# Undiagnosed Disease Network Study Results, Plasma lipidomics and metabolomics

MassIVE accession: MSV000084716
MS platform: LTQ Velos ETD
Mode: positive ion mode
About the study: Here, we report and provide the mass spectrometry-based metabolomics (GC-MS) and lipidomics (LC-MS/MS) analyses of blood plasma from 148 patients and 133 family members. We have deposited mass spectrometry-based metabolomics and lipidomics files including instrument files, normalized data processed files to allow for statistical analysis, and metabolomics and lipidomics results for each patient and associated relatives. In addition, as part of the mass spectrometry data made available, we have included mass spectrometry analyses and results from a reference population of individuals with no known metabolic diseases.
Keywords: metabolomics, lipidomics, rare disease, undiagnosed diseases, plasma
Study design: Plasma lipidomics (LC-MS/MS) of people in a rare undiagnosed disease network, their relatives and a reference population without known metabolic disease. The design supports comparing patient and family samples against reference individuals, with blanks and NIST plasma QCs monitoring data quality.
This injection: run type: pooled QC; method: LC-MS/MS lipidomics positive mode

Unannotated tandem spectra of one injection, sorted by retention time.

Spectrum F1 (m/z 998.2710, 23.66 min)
236.973 100
238.058 32
239.111 22
281.011 19
283.084 6
311.063 18
312.053 6
313.182 6
340.973 5
355.007 15
356.946 12
371.088 7
373.039 7
385.133 8
428.984 26
429.961 10
430.943 19
503.116 18
504.069 11
505.128 10
609.153 6
717.453 11
743.163 6
745.572 7
823.738 7
938.549 10
965.017 28
979.673 8

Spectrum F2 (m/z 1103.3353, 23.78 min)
163.060 5
207.069 5
223.064 9
237.079 100
238.080 35
239.076 21
311.098 5

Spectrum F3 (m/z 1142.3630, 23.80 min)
345.014 6
764.746 10
815.366 5
823.738 100
984.774 22
1010.778 8
1029.123 7
1079.703 9
1081.005 24
1098.919 17
1111.991 19

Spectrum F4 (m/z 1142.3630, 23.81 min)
383.214 22
405.390 100
726.496 77
749.983 64
813.666 19
898.876 57
902.585 17
928.405 22
934.725 12
967.827 56
1012.255 31
1024.155 47
1057.181 30
1060.783 18
1082.166 66
1082.838 22
1089.909 78
1097.943 41
1112.257 41
1125.038 9
1126.693 43

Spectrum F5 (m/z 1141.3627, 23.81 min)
355.212 32
560.825 17
601.380 48
609.396 39
610.479 14
619.427 18
629.122 23
702.512 18
797.707 17
821.662 23
824.644 15
828.623 39
859.544 24
867.346 51
871.408 35
883.714 15
921.887 16
930.137 27
988.087 33
1005.264 29
1056.422 23
1063.890 22
1075.891 17
1082.063 62
1105.284 27
1122.991 100
1123.967 56
1124.764 85

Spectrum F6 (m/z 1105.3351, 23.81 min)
163.060 5
207.069 6
223.064 10
237.079 100
238.080 47
239.076 51
240.077 14
311.098 5
313.096 4

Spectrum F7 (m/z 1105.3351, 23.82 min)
1056.020 100

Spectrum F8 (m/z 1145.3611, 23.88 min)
262.157 11
389.962 15
459.278 18
583.561 13
634.906 13
640.733 50
742.756 14
765.679 25
798.802 12
823.531 27
824.519 100
825.732 30
826.412 20
876.865 9
883.435 18
888.618 14
902.681 9
964.767 21
983.712 33
1017.034 10
1060.885 22
1083.197 9
1084.835 12
1086.904 18
1094.311 17
1097.092 23
1103.187 20
1109.604 29

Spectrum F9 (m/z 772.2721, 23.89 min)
147.065 13
149.045 45
167.056 6
184.073 9
207.032 20
209.011 4
221.084 100
225.043 55
239.095 28
281.051 38
295.103 19
299.061 27
355.070 10
369.121 7

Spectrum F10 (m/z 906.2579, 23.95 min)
147.066 14
149.045 49
167.056 5
184.073 35
185.077 4
207.032 15
221.084 74
225.043 39
239.095 21
266.999 16
281.051 57
285.010 30
295.103 5
299.062 37
324.987 4
326.966 7
341.018 89
344.977 8
355.070 100
359.029 62
400.984 22
415.037 22
418.995 6
429.088 31
475.003 7

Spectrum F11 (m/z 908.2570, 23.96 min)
147.066 22
149.045 72
207.032 18
221.085 100
222.085 25
223.081 20
225.043 53
239.095 30
266.999 18
281.051 62
282.052 24
283.049 22
285.010 36
299.062 41
300.062 17
341.018 85
342.018 40
343.016 46
355.070 98
356.071 54
357.068 57
359.029 57
360.029 30
361.026 34
400.984 17
429.089 24
430.089 18
431.087 23

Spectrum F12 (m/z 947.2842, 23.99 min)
254.965 16
259.179 19
401.077 16
531.518 36
533.620 25
546.383 17
548.418 38
573.449 14
604.651 18
645.770 19
684.343 11
725.066 17
801.699 12
810.621 23
861.465 42
862.574 20
871.083 19
886.435 14
887.780 78
890.410 19
895.492 19
899.994 25
909.780 21
910.931 16
911.616 100
926.793 16
930.139 48
940.551 19

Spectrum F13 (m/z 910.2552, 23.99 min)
147.066 28
149.045 98
151.042 22
221.084 100
222.085 39
223.080 48
225.043 56
227.039 26
239.095 32
281.051 54
282.052 29
283.049 45
285.009 28
287.006 24
299.062 41
301.059 27
341.017 63
342.018 46
343.015 82
344.016 30
355.069 69
356.070 58
357.067 90
358.067 36
359.030 46
360.028 36
361.026 58
431.086 32

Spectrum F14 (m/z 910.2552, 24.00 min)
266.958 5
268.955 7
281.038 8
282.079 6
283.001 9
285.064 4
327.001 4
341.013 15
341.989 12
342.972 25
343.957 11
344.974 5
355.128 33
356.055 27
357.094 47
358.024 20
359.056 12
429.052 42
430.057 46
431.028 100
432.032 52
433.008 36
505.061 5
892.991 6

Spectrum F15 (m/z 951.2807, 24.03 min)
343.072 32
467.389 19
481.184 24
491.524 28
548.442 37
549.190 25
575.596 17
631.947 15
685.426 24
693.363 12
770.609 19
791.384 38
808.434 32
820.544 18
865.672 85
866.686 100
869.563 32
888.440 23
892.625 30
893.915 13
895.775 24
900.748 16
906.113 25
910.719 17
911.608 14
915.811 46
932.926 37
933.728 25

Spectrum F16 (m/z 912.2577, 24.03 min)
269.078 9
281.050 7
282.066 6
283.055 13
284.095 7
285.047 9
327.040 6
341.009 11
342.061 13
343.033 28
344.029 18
345.018 18
355.082 18
356.109 25
357.080 50
358.092 35
359.096 32
360.086 9
361.039 9
429.081 20
430.105 38
431.082 100
432.088 84
433.082 91
434.083 31
435.061 18
507.141 7
895.039 12

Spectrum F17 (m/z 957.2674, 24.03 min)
252.268 11
264.268 100
265.272 11
282.279 12
616.637 6
632.633 5

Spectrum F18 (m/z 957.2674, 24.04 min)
264.229 75
265.251 12
368.423 5
575.471 5
602.612 9
603.556 5
613.555 5
614.589 100
615.657 40
616.594 17
617.597 9
632.584 98
633.578 35
794.635 11
837.662 4
838.671 4
897.024 7
897.719 5
910.632 7
911.695 8
938.778 13
939.780 9

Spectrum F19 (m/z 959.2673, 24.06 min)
264.235 29
265.309 45
614.863 23
615.543 36
616.627 29
617.709 28
632.805 22
633.625 32
634.724 40
677.772 17
721.460 23
796.676 18
823.792 55
825.772 18
839.799 19
868.709 17
874.513 76
875.136 17
876.878 17
895.638 17
898.820 46
899.774 46
900.737 76
901.676 56
912.625 19
922.732 17
940.757 100
941.637 87

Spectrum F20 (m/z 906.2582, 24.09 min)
147.065 15
149.045 45
167.055 7
184.073 7
207.032 13
221.084 68
225.043 37
239.095 23
266.998 17
281.051 44
285.010 26
295.102 4
299.062 37
326.966 7
341.017 78
344.976 8
355.070 100
359.028 55
400.985 22
415.037 20
429.088 33
475.002 6

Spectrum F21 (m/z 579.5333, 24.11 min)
123.060 9
125.040 2
137.067 11
139.005 2
151.095 6
165.106 5
179.173 2
221.216 6
239.199 44
249.225 7
267.209 33
297.359 2
579.538 100

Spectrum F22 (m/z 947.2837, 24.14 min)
265.855 18
319.181 17
447.351 28
527.323 18
607.407 29
629.502 52
670.457 47
679.023 18
751.526 19
756.467 26
797.786 18
799.030 24
808.329 20
817.546 17
837.633 34
862.015 23
865.740 20
884.564 56
889.717 44
893.935 21
899.121 37
910.689 51
911.706 62
924.602 19
928.091 80
928.708 100
929.514 69
930.165 40

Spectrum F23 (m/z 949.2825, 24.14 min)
469.392 11
504.223 24
530.275 13
626.901 19
666.374 30
685.616 16
711.272 14
730.562 13
759.788 16
775.522 12
797.430 21
798.284 15
799.837 13
819.970 15
839.894 20
863.825 54
864.891 32
885.619 12
888.314 20
890.023 38
891.913 19
898.348 20
912.093 15
912.708 37
916.785 13
919.225 62
931.771 100
932.628 24

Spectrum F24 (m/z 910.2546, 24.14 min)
149.045 76
151.041 28
184.073 19
221.084 100
222.085 33
223.081 37
225.044 39
226.043 20
239.094 23
281.051 42
283.048 40
299.062 29
300.062 19
301.059 21
341.017 60
342.018 40
343.015 85
344.016 28
355.070 59
356.070 44
357.067 92
358.068 21
359.028 33
360.028 27
361.026 46
416.035 22
430.086 20
431.086 33

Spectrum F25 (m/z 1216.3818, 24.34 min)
847.454 15
913.607 28
935.841 31
1017.039 25
1042.464 48
1129.218 16
1139.974 50
1164.030 100
1170.787 84
1175.104 14
1176.945 35
1181.092 17
1199.081 54

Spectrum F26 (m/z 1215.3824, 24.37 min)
265.055 20
536.249 13
568.090 35
570.520 27
811.991 34
837.754 68
851.700 38
866.584 75
874.857 100
876.529 27
879.572 21
893.663 42
894.899 17
897.207 92
917.412 18
978.021 92
1038.625 48
1041.150 81
1067.944 59
1112.232 10
1130.217 12
1149.116 45
1154.871 46
1178.494 50
1179.783 44
1196.795 73
1197.694 76
1213.714 41

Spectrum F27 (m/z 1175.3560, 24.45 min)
905.261 9
1126.629 58
1127.282 100

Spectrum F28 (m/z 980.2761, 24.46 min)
147.065 19
149.045 61
167.055 8
207.032 19
209.012 5
221.084 82
225.043 48
239.095 25
266.999 15
281.051 100
285.009 30
295.103 6
299.061 63
324.985 4
326.965 13
341.017 87
344.976 14
355.070 78
359.028 63
400.984 17
415.037 43
418.994 4
429.088 22
475.002 8

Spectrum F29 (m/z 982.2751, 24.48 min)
147.065 29
149.045 93
207.032 17
221.084 97
222.085 20
223.080 16
225.043 61
239.095 29
266.999 17
281.051 100
282.051 32
283.048 25
285.010 31
299.061 71
300.061 19
301.059 21
341.017 80
342.018 39
343.016 33
355.070 79
356.070 29
357.067 33
359.028 58
360.029 24
361.025 24
415.037 32
416.036 16
417.035 27

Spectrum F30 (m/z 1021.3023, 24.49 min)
357.023 17
373.356 16
413.959 14
688.628 14
727.579 14
774.480 18
798.006 39
804.717 21
809.664 21
814.872 20
838.794 23
841.555 22
851.805 78
859.828 18
889.627 22
891.630 18
908.945 31
936.677 100
944.750 14
960.569 53
961.697 85
962.768 45
974.844 23
977.882 16
994.474 26
1002.663 32
1003.382 89
1004.215 15

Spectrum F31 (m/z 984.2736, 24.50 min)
147.065 22
149.045 81
151.042 19
221.084 100
222.084 32
223.080 39
225.043 57
226.043 17
227.039 22
239.095 28
281.051 82
282.052 48
283.048 50
285.009 21
299.061 49
300.062 27
301.060 38
341.018 38
342.018 33
343.014 59
355.070 43
356.070 33
357.068 53
359.029 31
360.028 19
361.026 40
415.035 18
417.034 26

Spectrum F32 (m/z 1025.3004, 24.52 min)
238.127 25
310.377 59
441.401 21
464.410 18
617.366 14
666.393 42
681.460 51
715.985 16
725.370 32
745.590 29
798.737 18
824.126 17
841.880 48
851.766 20
900.368 20
905.491 49
918.812 21
949.059 22
950.858 26
962.937 16
964.852 38
965.937 33
977.015 34
979.893 32
981.282 21
989.767 15
1006.672 100
1007.853 85

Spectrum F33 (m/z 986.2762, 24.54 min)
269.000 16
280.938 51
281.955 35
282.962 84
283.959 37
284.948 33
340.923 17
341.889 20
342.914 41
343.929 24
344.964 27
354.994 18
356.050 26
356.953 51
357.967 45
358.951 31
428.998 30
429.962 41
430.971 100
431.995 76
433.001 85
433.988 26
434.962 17
504.033 22
504.988 68
506.022 62
506.994 75
508.006 29

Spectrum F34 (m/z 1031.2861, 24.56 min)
383.348 23
515.467 15
575.374 18
614.587 31
671.537 37
710.048 15
783.705 15
798.523 14
814.715 23
828.002 28
834.927 31
838.877 14
839.638 17
863.710 29
901.902 14
938.894 39
970.753 46
971.809 47
975.630 24
984.713 18
989.081 14
993.099 14
995.928 34
997.374 20
1000.718 26
1012.974 100
1013.816 73
1023.143 15

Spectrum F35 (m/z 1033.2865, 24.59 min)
265.291 7
385.171 21
402.139 12
430.400 11
470.991 10
602.553 6
611.498 10
661.986 7
669.738 8
671.890 13
765.634 10
766.533 12
840.469 15
847.874 11
852.722 12
856.885 7
892.695 23
972.139 22
973.819 24
983.767 55
984.765 23
987.826 13
996.848 27
999.771 100
1002.924 10
1014.847 75
1015.879 42
1023.893 9

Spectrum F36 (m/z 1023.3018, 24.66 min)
301.144 23
342.887 8
451.293 19
457.510 36
507.295 65
565.487 16
575.254 16
657.742 54
723.528 13
728.602 31
845.624 20
847.719 44
851.864 25
869.452 38
881.695 19
899.051 16
905.605 16
907.559 18
935.531 8
938.696 82
961.891 55
965.869 11
969.831 58
980.504 33
986.471 53
994.899 13
1004.966 90
1005.852 100

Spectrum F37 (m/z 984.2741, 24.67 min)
250.966 16
267.111 14
280.995 58
281.994 53
282.959 83
284.073 22
285.035 15
299.032 17
341.019 16
341.943 23
342.960 18
355.081 46
356.042 31
357.008 68
358.042 25
418.013 15
428.969 57
430.102 56
431.080 100
432.051 50
432.980 34
503.149 29
503.988 45
505.015 89
505.988 57
507.034 37
965.834 21
966.867 29

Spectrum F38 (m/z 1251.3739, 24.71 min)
163.061 6
207.068 5
223.064 9
237.079 100
238.080 28
239.076 16

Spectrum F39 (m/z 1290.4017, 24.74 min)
586.380 6
615.292 36
667.135 28
920.818 6
930.533 8
937.152 41
965.727 36
971.646 8
1042.990 18
1089.971 30
1205.066 40
1228.550 68
1231.228 29
1232.589 67
1233.398 11
1240.297 35
1241.219 23
1245.392 20
1248.312 10
1256.268 13
1260.257 22
1273.251 100
1274.321 13

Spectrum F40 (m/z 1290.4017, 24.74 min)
590.977 17
607.072 23
626.538 17
713.187 14
749.453 14
767.778 11
929.077 18
941.962 29
967.936 12
996.115 38
1005.109 23
1107.719 13
1148.523 28
1204.656 29
1230.415 24
1231.142 52
1236.927 52
1239.112 17
1244.725 62
1249.370 13
1253.078 16
1255.964 24
1271.626 22
1273.291 100

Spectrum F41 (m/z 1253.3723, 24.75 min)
98.924 7
138.073 8
163.062 12
165.981 8
237.079 100
238.080 41
239.076 39
240.075 11
403.455 7
532.467 7
547.544 8
604.530 9
840.039 8

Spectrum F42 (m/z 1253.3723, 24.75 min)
1202.775 6
1204.064 100

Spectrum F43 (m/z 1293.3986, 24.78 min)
806.823 22
812.882 17
820.750 37
851.509 31
868.765 21
877.163 36
906.220 30
944.699 15
988.816 15
1033.763 11
1041.904 56
1047.792 11
1097.774 15
1106.959 13
1118.839 14
1125.630 30
1157.684 17
1162.922 37
1191.165 17
1208.828 46
1227.257 16
1234.643 12
1236.801 11
1246.880 14
1249.967 14
1250.718 34
1274.713 100
1275.834 28

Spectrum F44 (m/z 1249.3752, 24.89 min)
979.299 5
1200.518 27
1201.247 100

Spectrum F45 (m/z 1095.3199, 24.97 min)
457.472 30
499.124 27
515.880 10
615.304 8
746.683 38
750.561 27
786.750 30
813.583 17
831.405 11
877.845 21
931.885 12
944.618 55
982.180 31
993.930 23
1007.857 28
1009.599 22
1032.557 25
1034.212 17
1036.101 26
1036.977 46
1041.518 14
1045.732 21
1052.835 19
1074.978 79
1076.017 63
1077.095 100
1077.992 57
1079.016 26

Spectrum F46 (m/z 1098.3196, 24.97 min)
295.178 33
566.269 16
743.795 16
770.936 29
793.610 20
818.673 18
824.922 17
853.971 14
881.830 18
908.101 27
924.911 13
948.869 18
954.635 16
976.852 31
980.839 19
992.637 38
1017.582 24
1024.379 32
1038.234 100
1038.974 24
1039.855 11
1040.950 22
1054.559 22
1064.891 16
1076.728 33
1077.956 17
1080.335 100
1081.145 11

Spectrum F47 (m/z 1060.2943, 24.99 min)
266.959 19
268.868 18
269.869 12
280.931 40
281.986 28
282.949 56
283.949 23
284.934 18
341.962 12
342.996 22
343.906 11
354.987 55
355.985 59
356.973 100
357.969 62
358.977 47
360.029 10
429.056 18
429.968 19
431.010 45
431.996 34
432.989 31
504.059 16
504.990 36
506.016 38
507.027 37
507.950 17
1043.232 13

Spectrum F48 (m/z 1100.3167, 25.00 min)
630.640 50
669.478 30
673.616 40
677.331 36
765.603 27
779.635 61
780.688 31
824.829 59
858.007 43
865.633 27
883.783 29
911.891 36
916.731 31
930.158 34
941.941 78
952.531 28
1011.884 30
1015.612 68
1017.867 66
1026.025 86
1039.584 66
1040.850 57
1051.126 52
1070.506 45
1074.875 100
1081.839 62
1082.843 86
1090.337 46

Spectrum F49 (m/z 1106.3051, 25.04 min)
485.519 19
546.346 17
689.687 24
731.786 17
761.429 42
798.853 18
885.965 19
896.931 20
917.296 29
931.872 29
938.727 31
948.007 19
990.372 20
993.944 22
1020.885 51
1021.721 17
1047.527 24
1048.491 25
1056.661 40
1059.036 19
1060.750 26
1063.512 28
1072.855 18
1074.672 60
1075.566 47
1076.746 36
1087.823 100
1088.904 58

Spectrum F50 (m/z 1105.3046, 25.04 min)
426.858 19
553.467 17
684.230 15
757.397 16
759.596 16
760.590 64
761.709 31
792.620 17
871.725 16
894.965 21
972.741 20
990.865 30
1020.633 32
1045.240 23
1047.231 78
1055.744 17
1056.472 18
1057.905 34
1059.704 25
1061.516 24
1062.508 16
1068.958 26
1070.051 21
1074.945 47
1075.831 37
1076.900 30
1086.935 100
1088.020 79

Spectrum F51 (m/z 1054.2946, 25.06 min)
147.066 25
149.045 79
150.042 10
167.053 10
207.033 22
221.084 100
222.084 25
225.043 60
226.044 12
239.095 30
266.999 22
281.051 94
282.052 29
285.009 42
286.012 10
299.061 63
300.062 19
341.018 66
342.016 27
344.978 15
355.070 90
356.070 49
359.028 49
360.027 26
400.985 16
401.979 11
415.037 30
416.039 21
